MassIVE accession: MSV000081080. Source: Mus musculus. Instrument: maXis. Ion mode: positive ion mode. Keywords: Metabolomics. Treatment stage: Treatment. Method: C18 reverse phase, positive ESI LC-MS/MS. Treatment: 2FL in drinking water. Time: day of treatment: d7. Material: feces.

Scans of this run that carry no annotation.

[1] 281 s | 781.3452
180.102; 0.108
303.168; 0.179
343.167; 0.244
344.170; 0.234
468.250; 0.144
469.255; 0.139
591.316; 0.425
592.321; 0.177
593.331; 1.000
594.336; 0.313

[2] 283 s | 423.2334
109.099; 0.080
145.101; 0.093
157.103; 0.069
213.161; 0.075
227.142; 0.082
267.073; 0.074
295.150; 0.104
421.217; 0.199
421.294; 0.084
423.233; 1.000

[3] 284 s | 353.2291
95.085; 0.074
200.201; 0.051
212.110; 0.053
223.095; 0.048
269.105; 0.072
285.096; 0.050
305.131; 0.048
351.184; 0.048
351.210; 0.095
353.227; 1.000

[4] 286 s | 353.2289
105.070; 0.111
121.104; 0.115
183.113; 0.118
187.150; 0.131
200.203; 0.145
213.165; 0.099
215.056; 0.099
229.073; 0.104
351.209; 0.176
353.230; 1.000

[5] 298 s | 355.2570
119.084; 0.658
143.085; 1.000
157.102; 0.853
159.117; 0.644
171.119; 0.627
185.129; 0.928
196.124; 0.579
235.147; 0.887
294.242; 0.620
324.290; 0.610

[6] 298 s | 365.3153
77.037; 0.737
117.070; 0.598
131.083; 0.608
145.101; 0.521
157.101; 0.691
159.116; 0.526
180.102; 0.665
197.124; 0.572
326.087; 1.000
348.288; 0.830

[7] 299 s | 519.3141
147.043; 0.039
197.126; 0.030
215.117; 0.032
289.066; 0.028
328.202; 0.037
413.119; 0.028
447.292; 0.662
448.296; 0.214
449.298; 0.049
519.314; 1.000

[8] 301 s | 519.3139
389.247; 0.020
447.293; 0.703
448.295; 0.182
449.297; 0.025
519.314; 1.000

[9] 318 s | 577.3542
158.095; 0.023
176.107; 0.038
245.163; 0.030
263.140; 0.028
289.189; 0.096
317.184; 0.045
505.334; 0.516
506.339; 0.113
507.337; 0.027
577.354; 1.000

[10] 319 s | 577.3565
116.070; 0.013
142.939; 0.012
289.189; 0.047
505.334; 0.535
506.339; 0.120
507.341; 0.025
577.356; 1.000

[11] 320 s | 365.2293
91.068; 0.163
145.101; 0.204
157.097; 0.172
159.079; 0.159
161.130; 0.236
219.986; 0.157
270.238; 0.177
330.275; 0.298
363.218; 0.287
365.229; 1.000

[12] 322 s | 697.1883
105.035; 0.086
147.044; 0.513
148.047; 0.089
179.030; 0.260
241.082; 0.222
395.111; 0.080
435.104; 1.000
436.107; 0.368
653.200; 0.160
697.187; 0.770

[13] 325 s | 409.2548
107.086; 0.064
147.116; 0.081
175.110; 0.074
213.123; 0.067
269.134; 0.080
293.105; 0.063
297.168; 0.072
299.144; 0.120
407.241; 0.124
409.256; 1.000

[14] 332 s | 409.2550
147.116; 0.164
157.101; 0.175
161.131; 0.242
165.019; 0.177
209.135; 0.151
286.141; 0.145
353.241; 0.168
355.262; 0.149
407.239; 0.233
409.254; 1.000

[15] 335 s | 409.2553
95.086; 0.062
105.069; 0.060
107.048; 0.057
114.091; 0.058
159.118; 0.070
199.149; 0.072
269.135; 0.052
331.155; 0.059
351.187; 0.060
409.254; 1.000

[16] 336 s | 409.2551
119.085; 0.218
147.043; 0.130
147.116; 0.180
150.089; 0.139
159.115; 0.245
194.906; 0.121
353.198; 0.137
369.282; 0.144
371.204; 0.291
409.253; 1.000

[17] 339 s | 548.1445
105.034; 1.000
107.049; 0.213
197.013; 0.171
285.043; 0.148
303.018; 0.244
305.032; 0.169
321.028; 0.423
323.043; 0.389
411.075; 0.167
429.087; 0.279

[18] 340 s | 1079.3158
105.034; 0.041
289.069; 0.033
534.147; 0.092
551.153; 0.261
552.156; 0.068
645.194; 0.207
646.196; 0.077
707.196; 0.147
708.201; 0.078
1079.315; 1.000

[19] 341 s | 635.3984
161.131; 0.008
246.038; 0.020
325.231; 0.014
333.201; 0.011
385.214; 0.009
563.375; 0.257
563.474; 0.008
564.377; 0.068
565.387; 0.014
635.398; 1.000

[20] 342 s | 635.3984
133.104; 0.015
244.065; 0.015
246.035; 0.027
309.257; 0.015
401.251; 0.017
413.265; 0.023
563.377; 0.287
564.378; 0.100
565.384; 0.028
635.398; 1.000

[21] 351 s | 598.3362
146.060; 0.175
162.055; 1.000
163.059; 0.096
190.049; 0.486
191.053; 0.084
208.060; 0.701
209.063; 0.094
337.251; 0.040
355.261; 0.479
356.264; 0.113

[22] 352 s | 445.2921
133.101; 0.335
151.075; 0.383
159.116; 0.326
191.105; 0.339
301.139; 0.335
355.257; 0.328
385.212; 0.300
429.233; 0.335
443.284; 0.404
445.296; 1.000

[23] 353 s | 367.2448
159.119; 0.265
187.152; 0.202
203.996; 0.497
246.009; 0.539
264.018; 0.710
282.028; 1.000
355.261; 0.473
356.267; 0.239
365.229; 0.278
367.243; 0.967

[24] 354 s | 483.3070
149.096; 0.089
159.116; 0.122
213.171; 0.102
225.021; 0.089
335.188; 0.158
355.261; 0.101
379.250; 0.094
436.248; 0.102
445.289; 0.220
483.306; 1.000

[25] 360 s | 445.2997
135.083; 0.065
153.100; 0.064
174.125; 0.068
183.115; 0.062
191.105; 0.078
252.191; 0.070
271.120; 0.063
351.187; 0.070
427.291; 0.062
445.300; 1.000

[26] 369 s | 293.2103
119.085; 0.202
121.062; 0.184
159.114; 0.157
173.074; 0.157
199.103; 0.148
223.116; 0.201
224.124; 0.144
230.122; 0.179
239.129; 0.162
293.209; 1.000

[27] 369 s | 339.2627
105.071; 0.624
107.086; 0.423
121.101; 0.603
131.088; 0.562
186.219; 0.660
200.201; 0.706
229.107; 1.000
247.121; 0.624
265.133; 0.639
282.028; 0.412

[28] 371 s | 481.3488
147.115; 0.046
149.097; 0.047
161.131; 0.038
306.278; 0.084
307.281; 0.051
308.282; 0.038
355.269; 0.039
437.260; 0.135
479.302; 0.035
481.348; 1.000

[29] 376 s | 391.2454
91.056; 0.209
93.069; 0.152
161.131; 0.262
213.083; 0.155
215.172; 0.143
283.116; 0.226
333.171; 0.225
361.187; 0.132
389.252; 0.254
391.243; 1.000

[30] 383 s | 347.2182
107.086; 0.084
117.072; 0.088
137.106; 0.084
225.907; 0.091
251.854; 0.089
253.909; 0.085
261.142; 0.129
331.236; 0.096
338.875; 0.088
347.218; 1.000

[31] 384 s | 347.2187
93.071; 0.096
95.091; 0.105
160.068; 0.096
246.042; 0.098
250.257; 0.092
261.144; 0.116
300.204; 0.092
323.161; 0.106
345.201; 0.247
347.218; 1.000

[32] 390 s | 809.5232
151.068; 0.011
155.013; 0.012
335.189; 0.011
460.506; 0.010
479.273; 0.011
482.223; 0.013
483.303; 0.011
737.498; 0.075
738.506; 0.022
809.522; 1.000

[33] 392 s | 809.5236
335.131; 0.012
341.207; 0.013
351.249; 0.020
482.332; 0.013
631.007; 0.016
715.349; 0.013
737.505; 0.073
738.502; 0.037
739.509; 0.017
809.523; 1.000

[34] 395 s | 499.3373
125.137; 0.064
169.128; 0.075
184.077; 0.161
184.114; 0.066
236.144; 0.074
257.079; 0.079
333.247; 0.099
479.307; 0.078
497.329; 0.422
499.339; 1.000

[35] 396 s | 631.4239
317.178; 0.391
318.181; 0.092
333.203; 0.035
335.188; 1.000
336.191; 0.163
337.192; 0.035
353.199; 0.516
354.203; 0.109
427.279; 0.042
595.404; 0.031

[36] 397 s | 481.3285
135.088; 0.059
293.182; 0.060
306.276; 0.057
308.294; 0.072
313.217; 0.061
317.179; 0.088
397.273; 0.191
463.280; 0.065
463.315; 0.065
481.328; 1.000

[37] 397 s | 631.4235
230.040; 0.094
317.178; 0.463
318.181; 0.120
335.188; 1.000
336.192; 0.176
338.199; 0.059
353.199; 0.567
354.204; 0.185
427.280; 0.100
595.405; 0.060

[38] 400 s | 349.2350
91.053; 0.125
95.088; 0.157
107.053; 0.124
149.107; 0.150
150.983; 0.144
161.147; 0.166
311.184; 0.175
336.190; 0.132
347.214; 0.220
349.234; 1.000

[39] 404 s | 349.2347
109.102; 0.176
118.969; 0.138
135.060; 0.140
156.094; 0.153
197.049; 0.186
228.022; 0.143
325.743; 0.140
337.210; 0.161
347.225; 0.272
349.232; 1.000

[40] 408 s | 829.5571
290.137; 0.035
342.196; 0.035
425.266; 1.000
426.271; 0.352
427.282; 0.837
428.284; 0.248
429.289; 0.054
431.324; 0.070
501.347; 0.039
633.942; 0.038

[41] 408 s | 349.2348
107.089; 0.059
133.101; 0.067
140.064; 0.075
161.139; 0.090
203.772; 0.061
227.050; 0.067
308.249; 0.065
333.160; 0.105
335.191; 0.089
349.234; 1.000

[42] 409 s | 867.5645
339.190; 0.065
349.241; 0.041
371.186; 0.034
421.231; 0.033
465.295; 0.045
795.545; 0.057
796.557; 0.033
798.559; 0.031
865.529; 0.030
867.564; 1.000

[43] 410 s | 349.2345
109.069; 0.103
119.051; 0.105
151.074; 0.182
173.130; 0.105
206.223; 0.101
263.131; 0.097
290.147; 0.103
303.091; 0.101
311.742; 0.105
349.234; 1.000

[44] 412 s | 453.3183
81.073; 0.092
115.038; 0.114
161.132; 0.119
199.076; 0.094
223.993; 0.105
317.208; 0.095
319.211; 0.115
345.122; 0.101
353.197; 0.099
453.314; 1.000

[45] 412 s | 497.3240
182.029; 0.117
241.073; 0.127
262.032; 0.133
371.209; 0.120
374.368; 0.120
427.278; 0.147
455.302; 0.169
495.304; 0.142
495.336; 0.123
497.324; 1.000

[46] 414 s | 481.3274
86.095; 0.141
123.121; 0.160
149.132; 0.210
151.082; 0.144
165.092; 0.170
308.292; 0.187
397.270; 0.261
398.274; 0.215
479.312; 0.142
481.327; 1.000

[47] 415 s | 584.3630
97.085; 0.226
226.098; 0.188
273.104; 0.231
307.234; 0.175
335.125; 0.218
488.011; 0.181
548.350; 0.929
548.853; 0.468
549.352; 0.349
584.363; 1.000

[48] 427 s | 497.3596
147.114; 0.346
155.010; 0.508
295.118; 0.206
335.227; 0.201
397.227; 0.198
447.260; 0.206
453.306; 0.224
495.307; 0.815
495.342; 0.472
497.359; 1.000

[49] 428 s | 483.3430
95.085; 0.122
149.135; 0.101
297.058; 0.084
420.997; 0.076
445.776; 0.084
447.244; 0.077
481.296; 0.096
481.326; 0.129
481.366; 0.076
483.344; 1.000

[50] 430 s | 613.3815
131.069; 0.281
301.139; 0.266
331.223; 0.404
332.228; 0.235
335.123; 0.345
353.197; 0.240
446.053; 0.199
577.374; 0.333
578.374; 0.207
613.384; 1.000

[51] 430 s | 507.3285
109.105; 0.068
155.072; 0.097
160.081; 0.070
175.080; 0.074
225.047; 0.077
233.135; 0.071
306.900; 0.074
421.215; 0.103
449.248; 0.082
507.330; 1.000

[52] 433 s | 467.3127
107.054; 0.068
149.099; 0.106
242.145; 0.067
317.247; 0.195
318.240; 0.081
339.211; 0.114
343.261; 0.107
409.282; 0.070
464.294; 0.094
467.314; 1.000

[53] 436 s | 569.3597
87.046; 0.055
93.069; 0.054
133.099; 0.056
263.195; 0.063
301.137; 0.109
303.141; 0.079
534.360; 0.055
540.358; 0.104
540.860; 0.061
569.359; 1.000

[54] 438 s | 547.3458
95.084; 0.087
216.100; 0.087
269.140; 0.078
335.349; 0.076
375.193; 0.075
433.243; 0.075
454.824; 0.080
487.320; 0.106
545.356; 0.083
547.346; 1.000

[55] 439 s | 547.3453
103.042; 0.105
131.090; 0.096
178.052; 0.098
206.149; 0.099
345.241; 0.181
375.197; 0.108
511.841; 0.107
518.351; 0.144
545.332; 0.114
547.343; 1.000

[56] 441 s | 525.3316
98.974; 0.080
145.115; 0.077
218.132; 0.080
273.183; 0.088
303.971; 0.080
366.790; 0.079
481.364; 0.093
482.365; 0.196
496.323; 0.193
525.334; 1.000

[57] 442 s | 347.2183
95.089; 0.140
97.100; 0.169
107.082; 0.199
111.113; 0.121
142.075; 0.130
142.982; 0.121
193.054; 0.123
270.243; 0.121
345.321; 0.121
347.217; 1.000

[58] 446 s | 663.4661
87.050; 0.068
193.098; 0.067
223.128; 0.074
281.133; 0.071
301.138; 0.085
330.217; 0.068
354.132; 0.073
629.476; 0.070
661.462; 0.081
663.465; 1.000

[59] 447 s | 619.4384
292.926; 0.100
321.235; 0.109
331.951; 0.137
393.970; 0.168
475.992; 0.168
477.989; 0.402
540.007; 0.566
541.009; 0.113
558.015; 0.120
619.440; 1.000

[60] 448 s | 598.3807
109.098; 0.042
131.075; 0.048
301.140; 0.091
303.137; 0.040
322.272; 0.041
322.340; 0.040
456.760; 0.041
562.858; 0.092
569.873; 0.071
598.378; 1.000
